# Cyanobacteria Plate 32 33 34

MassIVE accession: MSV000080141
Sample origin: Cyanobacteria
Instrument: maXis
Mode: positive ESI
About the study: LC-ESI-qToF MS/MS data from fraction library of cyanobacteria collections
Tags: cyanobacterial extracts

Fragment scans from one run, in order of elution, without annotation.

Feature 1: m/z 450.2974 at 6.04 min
111.0433 (32), 127.0361 (46), 163.0511 (35), 179.0915 (72), 313.2072 (56), 365.2589 (31), 424.2846 (32), 424.3273 (33), 431.2095 (30), 450.2973 (999)

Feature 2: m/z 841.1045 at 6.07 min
140.0516 (12), 263.1218 (95), 264.1247 (13), 285.1035 (239), 286.1067 (38), 287.0991 (16), 321.0814 (18), 323.0793 (11), 395.0722 (330), 396.0744 (79), 397.0693 (193), 397.1357 (11), 398.0711 (39), 399.0694 (44), 431.0491 (999), 432.0518 (179), 432.5045 (16), 433.0461 (952), 433.9416 (14), 434.0485 (153), 434.9277 (12), 435.0452 (233), 436.0460 (38), 436.2809 (23), 436.3659 (10), 437.0360 (13), 474.0855 (11), 841.1146 (15)

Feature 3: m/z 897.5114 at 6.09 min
100.1126 (44), 111.0801 (24), 128.1073 (20), 134.0958 (58), 156.1002 (14), 171.1491 (35), 182.1158 (14), 199.1445 (35), 211.1326 (13), 216.1382 (12), 244.1342 (999), 245.1364 (168), 246.1390 (18), 262.1426 (53), 263.1466 (14), 273.2194 (14), 275.1745 (18), 283.1426 (22), 299.1951 (13), 301.1890 (11), 318.1708 (32), 326.2452 (12), 344.2556 (49), 361.2460 (14), 389.2421 (15), 438.2384 (27), 655.3903 (13), 897.5103 (440)

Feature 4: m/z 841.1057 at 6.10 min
263.1203 (63), 285.1027 (242), 286.1077 (39), 321.0818 (16), 323.0742 (22), 395.0719 (465), 396.0750 (73), 397.0695 (313), 397.1280 (14), 398.0720 (45), 399.0674 (19), 424.2732 (12), 431.0495 (999), 432.0516 (186), 433.0459 (839), 433.1038 (15), 434.0457 (126), 435.0428 (212), 436.0462 (36)

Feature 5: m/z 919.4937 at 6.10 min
431.0338 (10), 468.2312 (54), 468.7349 (28), 792.3955 (9), 891.4926 (11), 916.4959 (8), 919.4934 (999)

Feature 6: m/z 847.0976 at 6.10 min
124.0731 (30), 263.1203 (90), 264.1277 (28), 285.1031 (220), 286.1064 (96), 289.1108 (40), 321.0796 (37), 359.0947 (28), 395.0690 (113), 395.1375 (48), 397.0686 (228), 398.0712 (186), 399.0681 (174), 431.0508 (257), 432.0527 (118), 433.0455 (999), 434.0469 (363), 435.0422 (753), 436.0452 (226), 436.2767 (57), 437.0407 (165), 437.2896 (38), 438.2951 (70), 439.3040 (42)

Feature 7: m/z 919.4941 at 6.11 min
468.2347 (49), 468.7320 (23), 469.2332 (10), 469.7322 (5), 891.5007 (17), 916.9758 (7), 917.4835 (6), 919.4944 (999)

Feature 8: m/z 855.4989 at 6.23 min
783.4368 (62), 784.4421 (25), 785.4376 (19), 853.4445 (41), 855.4985 (999)

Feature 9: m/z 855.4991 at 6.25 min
329.1827 (24), 783.4393 (57), 784.4313 (40), 828.5245 (37), 855.5007 (999)

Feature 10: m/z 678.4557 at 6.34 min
418.2980 (59), 427.2589 (78), 483.0490 (89), 485.0555 (53), 678.4558 (999)

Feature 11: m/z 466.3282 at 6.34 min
134.0961 (567), 135.0993 (153), 143.0255 (148), 144.0322 (63), 145.0233 (203), 146.0278 (95), 148.9711 (82), 150.9757 (45), 179.0022 (85), 180.9990 (495), 182.0033 (84), 182.9973 (245), 188.0522 (212), 189.0558 (100), 206.9980 (95), 208.9945 (289), 209.9986 (73), 210.9926 (101), 219.0955 (999), 220.0995 (271), 221.0924 (130), 222.0922 (54), 244.9718 (372), 245.9732 (116), 246.9690 (492), 248.9660 (52), 464.0626 (106), 464.3038 (41)

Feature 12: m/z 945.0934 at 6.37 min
188.0509 (41), 208.9904 (42), 241.0800 (62), 389.1028 (69), 391.0929 (35), 447.0670 (749), 448.0684 (250), 449.0634 (572), 450.0667 (66), 451.0600 (57), 483.0428 (999), 484.0456 (219), 485.0407 (799), 486.0412 (149), 487.0368 (245), 488.0531 (43)
